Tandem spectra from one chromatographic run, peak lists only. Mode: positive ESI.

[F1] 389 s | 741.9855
737.582  100%
184.073  46%
601.519  41%
185.076  12%
186.078  10%

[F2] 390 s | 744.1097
742.568  100%
601.520  74%
737.583  64%
184.073  41%
603.523  15%
735.574  10%
734.572  6%
736.572  6%
602.516  4%
742.502  3%
185.076  2%

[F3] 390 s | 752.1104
742.563  100%
744.577  89%
601.517  61%
737.580  57%
579.534  30%
603.527  25%
184.073  23%
735.571  17%
387.283  16%
388.283  13%
734.571  13%
386.277  12%
736.581  10%
611.524  9%
743.582  8%
366.269  7%
365.265  6%
602.520  6%
389.285  5%
367.270  5%
610.518  4%
385.275  4%

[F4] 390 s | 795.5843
579.535  100%
752.543  22%
795.596  20%
778.557  16%
737.575  13%
742.567  9%
744.583  8%
601.519  4%
751.539  3%
387.280  3%
184.073  3%
611.527  3%
388.285  3%
736.580  2%
606.555  2%
386.277  2%
603.526  2%

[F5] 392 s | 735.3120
184.073  100%
185.075  38%
733.233  13%
125.000  7%
184.961  5%
497.344  4%
496.340  3%
86.097  3%
184.856  3%
479.332  2%
552.506  2%

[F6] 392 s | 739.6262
735.576  100%
184.073  96%
185.077  24%
125.000  4%
497.346  2%

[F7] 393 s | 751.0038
610.529  100%
609.525  39%
735.574  13%
739.580  7%
386.278  6%
387.282  6%
385.274  3%
365.265  3%
388.284  2%

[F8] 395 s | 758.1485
184.073  100%
185.076  9%
739.617  2%
740.615  2%

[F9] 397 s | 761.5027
184.073  100%
185.075  46%
759.166  23%
125.000  11%
184.857  9%
184.964  6%
497.345  5%
86.098  4%
496.341  4%
578.523  4%
505.350  3%
523.357  2%

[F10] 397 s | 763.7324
184.073  100%
185.076  41%
186.078  26%
761.593  18%
761.160  5%
187.081  4%
125.000  3%

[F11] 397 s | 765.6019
763.598  100%
765.601  28%
184.073  24%
185.076  10%
186.077  9%
580.539  5%
624.508  5%

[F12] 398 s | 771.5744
763.592  100%
765.596  90%
760.588  39%
184.072  25%
624.508  16%
580.539  14%
761.593  12%
630.543  7%
723.494  5%
599.499  4%
185.077  4%
186.078  4%

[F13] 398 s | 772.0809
760.585  100%
763.597  62%
765.601  58%
761.592  46%
184.073  43%
723.495  15%
630.544  14%
599.502  12%
624.506  7%
580.534  7%
729.499  6%
762.596  5%
600.511  4%
185.078  4%
577.523  4%
504.336  4%
724.504  3%
146.982  3%
724.532  2%
631.521  2%

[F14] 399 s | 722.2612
700.531  100%
337.275  78%
364.262  31%
559.511  18%
551.506  17%
692.526  8%
266.289  4%
279.267  3%
460.281  3%
682.521  2%

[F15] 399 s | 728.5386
700.528  100%
337.274  50%
728.542  47%
587.533  21%
364.262  19%
559.512  15%
551.506  14%
692.523  6%
722.510  4%
279.264  3%
266.280  2%

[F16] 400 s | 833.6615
786.602  100%
184.073  70%

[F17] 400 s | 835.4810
184.073  100%
185.075  28%
832.943  23%
125.000  7%
184.857  6%
184.964  4%
525.374  4%
86.098  3%
524.371  2%
652.538  2%
551.332  2%

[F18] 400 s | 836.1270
184.073  100%
185.076  29%
186.078  8%
651.535  6%
833.940  5%
125.000  4%
832.938  2%

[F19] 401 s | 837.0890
184.073  100%
185.076  29%
186.078  14%
652.538  7%
834.935  4%
125.000  3%
651.536  3%
833.939  2%

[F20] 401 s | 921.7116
837.613  100%
836.608  47%
834.600  35%
184.073  27%
185.076  7%
186.078  4%
652.538  2%

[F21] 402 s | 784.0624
635.541  100%
776.560  96%
387.291  8%
184.074  6%
390.276  4%
750.542  3%

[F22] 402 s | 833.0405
776.560  100%
635.541  94%
784.584  47%
184.074  16%
650.522  6%
387.290  5%
810.605  5%
774.508  4%
773.505  4%
750.542  4%
649.514  3%
466.273  3%
786.598  2%
783.571  2%
390.274  2%
808.576  2%
774.533  2%

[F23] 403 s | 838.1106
833.589  100%
776.560  62%
184.073  59%
635.541  51%
653.544  32%
784.583  30%
832.576  24%
185.077  19%
186.078  16%
774.514  15%
650.521  14%
834.600  7%
649.516  6%
773.513  5%
652.545  3%
810.593  3%
187.081  3%
808.582  3%
387.291  2%
466.276  2%
835.950  2%

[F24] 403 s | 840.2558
838.617  100%
655.567  32%
653.543  11%
184.074  9%
837.615  6%
185.077  3%
186.078  3%
833.587  3%
838.538  2%

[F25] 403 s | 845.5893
838.619  100%
787.607  81%
655.568  76%
840.576  57%
184.073  16%
834.600  9%
653.547  9%
786.603  7%
837.616  4%
185.076  2%
835.602  2%

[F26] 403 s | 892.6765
856.586  100%
834.603  87%
797.511  21%
673.518  20%
787.606  12%
184.073  9%
838.615  8%
840.583  4%
655.568  4%
845.663  3%
651.537  3%

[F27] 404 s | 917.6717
834.605  100%
856.584  49%
892.656  17%
184.074  9%
797.516  9%
673.520  8%
787.611  5%
838.623  4%

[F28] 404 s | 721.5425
580.530  100%
578.517  31%
579.524  21%
184.074  10%
185.077  4%
186.079  3%

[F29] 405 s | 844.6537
810.605  100%
786.603  99%
184.074  77%
844.648  26%
703.569  7%
524.375  5%
125.000  3%

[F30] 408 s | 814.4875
812.611  100%
184.073  34%
673.516  18%
771.494  13%
185.076  8%
186.078  4%
629.549  2%
651.533  2%
164.007  2%

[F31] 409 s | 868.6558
810.603  100%
814.539  38%
868.655  26%
820.597  20%
184.072  14%
812.612  8%
673.516  8%
651.533  8%
679.558  7%
771.495  4%
727.572  3%

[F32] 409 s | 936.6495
810.602  100%
936.648  48%
868.654  19%
184.073  17%
814.539  15%
820.597  7%
814.622  5%
727.568  4%
651.540  4%
673.515  3%
812.613  3%
771.492  2%

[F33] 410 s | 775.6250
762.590  100%
184.073  63%
651.535  24%
385.274  14%
185.076  10%
378.274  6%
621.527  3%

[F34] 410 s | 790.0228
775.607  100%
184.073  21%
762.587  19%
651.538  3%
185.075  3%
605.546  2%

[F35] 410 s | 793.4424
652.536  100%
651.532  60%
654.402  19%
654.011  13%
653.612  12%
654.221  10%
654.595  10%
650.462  7%
341.304  6%
342.308  6%
791.030  5%
355.282  5%
386.277  4%
385.273  3%
775.606  3%
267.268  3%
653.825  2%
483.326  2%
654.809  2%

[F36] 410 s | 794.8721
653.539  100%
652.539  53%
651.535  18%
654.551  4%

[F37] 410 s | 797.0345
653.543  100%
794.561  23%
652.534  15%
651.536  8%
654.547  6%
655.553  5%
656.552  4%
608.567  3%
628.543  2%

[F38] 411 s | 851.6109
851.614  100%
653.541  96%
797.574  55%
652.535  50%
793.554  40%
794.564  20%
655.549  20%
796.577  18%
656.554  18%
651.538  18%
608.567  18%
654.551  14%
792.554  13%
627.533  13%
628.539  9%
607.567  7%
184.074  4%
750.540  2%
341.304  2%

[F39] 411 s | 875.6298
651.534  100%
851.616  70%
652.538  41%
793.560  28%
653.543  26%
875.624  26%
797.580  17%
627.537  10%
774.544  9%
794.560  8%
792.554  7%
796.577  7%
608.571  5%
656.554  5%
655.552  5%
654.551  4%
184.073  3%
744.583  2%
225.100  2%
341.303  2%
578.525  2%

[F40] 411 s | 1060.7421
1060.739  100%
651.533  30%
851.614  11%
875.629  7%
184.072  7%
793.560  5%
652.543  4%
653.542  4%
774.546  3%
797.579  3%
875.792  2%
792.550  2%
627.538  2%
794.565  1%
796.586  1%
446.298  1%

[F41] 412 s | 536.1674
536.166  100%
299.062  85%
503.109  34%
519.136  28%
415.036  25%
344.978  13%
167.054  12%
359.028  11%
281.052  9%
149.044  8%
239.096  7%
223.064  3%
283.032  3%
225.042  3%

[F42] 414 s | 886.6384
848.621  100%
886.634  23%
184.074  14%
836.620  10%

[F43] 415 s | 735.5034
720.593  100%
184.074  55%
185.076  5%
546.528  2%

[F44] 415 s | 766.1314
750.549  100%
735.578  38%
359.259  23%
707.498  16%
392.292  15%
609.525  14%
720.593  12%
625.526  3%
361.273  3%
387.290  3%
390.277  3%
184.074  3%
307.301  2%

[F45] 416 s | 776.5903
776.593  100%
771.569  25%
630.548  24%
413.305  12%
184.073  11%
635.540  7%
628.535  6%
364.261  6%
629.542  4%
185.076  3%
718.576  2%
387.290  1%
536.314  1%
186.078  1%
385.274  1%
342.308  1%
343.313  1%
627.535  1%
390.279  1%
341.304  1%
768.556  1%
758.550  1%

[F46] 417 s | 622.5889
622.590  100%
546.525  68%
262.253  46%
59.063  25%
280.263  7%
528.518  6%
250.254  4%
516.518  2%

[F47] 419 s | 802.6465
744.591  100%
790.539  72%
184.073  18%
413.305  13%
649.518  12%
627.535  12%
747.495  7%
390.277  6%
605.552  6%
661.557  5%
768.565  3%
219.175  3%
734.573  2%

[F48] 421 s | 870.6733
812.616  100%
816.643  98%
760.581  53%
870.661  25%
184.072  20%
816.568  19%
631.573  3%

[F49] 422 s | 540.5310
534.527  100%
264.269  80%
282.280  12%
540.534  9%
516.517  8%
252.268  7%
522.527  6%
504.517  4%

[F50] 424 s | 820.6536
762.601  100%
820.644  29%
184.073  18%

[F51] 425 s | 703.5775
340.293  100%
339.290  88%
562.528  58%
364.262  48%
365.265  40%
313.274  25%
314.277  23%
391.281  14%
682.542  13%
390.277  13%
685.538  8%
463.301  7%
337.276  6%
462.298  5%
279.268  5%
561.530  4%
311.254  4%
280.272  4%
312.263  3%
361.275  3%
266.282  2%
701.309  2%

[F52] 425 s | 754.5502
752.560  100%
613.556  98%
389.306  50%
703.545  37%
364.261  19%
611.540  15%
390.305  6%
562.528  5%
340.294  4%
339.291  4%
365.264  3%
391.312  3%
512.314  3%
361.275  3%
363.293  2%
392.293  2%

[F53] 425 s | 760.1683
184.073  100%
613.557  63%
754.575  63%
752.563  27%
185.076  11%
703.549  9%
389.305  8%
611.538  3%
364.264  3%
390.310  2%
742.633  2%

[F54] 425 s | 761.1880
184.073  100%
754.573  17%
185.076  15%
613.557  13%
759.639  11%
752.561  6%
186.078  3%
703.559  2%

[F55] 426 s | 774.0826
631.557  100%
761.619  62%
760.619  49%
184.073  15%
630.557  13%
762.604  12%
629.552  9%
763.607  9%
613.549  2%
185.075  2%

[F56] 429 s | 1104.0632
788.619  100%
184.073  81%
534.522  18%
552.536  13%
1104.068  8%
524.374  6%
125.000  4%
605.551  4%
506.360  3%
504.344  2%

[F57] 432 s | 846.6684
788.617  100%
846.672  23%
184.073  12%
792.629  3%

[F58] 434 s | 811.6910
184.073  100%
752.529  41%
637.557  40%
387.290  27%
628.536  26%
778.576  23%
392.293  10%
606.555  8%
753.559  4%
146.982  4%
793.658  4%
751.527  4%
627.531  4%
809.075  3%
809.024  2%

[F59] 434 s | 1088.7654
1088.768  100%
811.626  47%
184.073  10%
752.529  6%
628.536  4%
606.557  1%
810.598  1%

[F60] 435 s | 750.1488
515.409  100%
143.016  32%
329.214  25%
532.441  22%
609.539  4%
161.030  3%
347.226  3%
164.006  2%
532.340  2%
707.505  2%

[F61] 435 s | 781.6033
361.275  100%
752.561  88%
640.574  66%
392.294  62%
611.539  35%
389.294  19%
294.317  13%
388.294  13%
307.301  10%
390.300  8%
734.552  7%
203.180  7%
393.296  6%
394.296  6%
639.566  6%
387.291  5%
269.228  5%
466.333  4%
484.284  3%
330.279  3%
638.555  3%
395.302  3%

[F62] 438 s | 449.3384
59.063  100%
149.023  55%
337.210  18%
449.343  17%

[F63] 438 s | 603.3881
149.024  100%
449.336  60%
337.215  42%
337.200  14%
309.230  10%
205.092  7%
279.083  6%
459.151  5%
449.367  5%
449.261  5%
309.187  4%
254.149  4%
449.451  4%
337.256  2%

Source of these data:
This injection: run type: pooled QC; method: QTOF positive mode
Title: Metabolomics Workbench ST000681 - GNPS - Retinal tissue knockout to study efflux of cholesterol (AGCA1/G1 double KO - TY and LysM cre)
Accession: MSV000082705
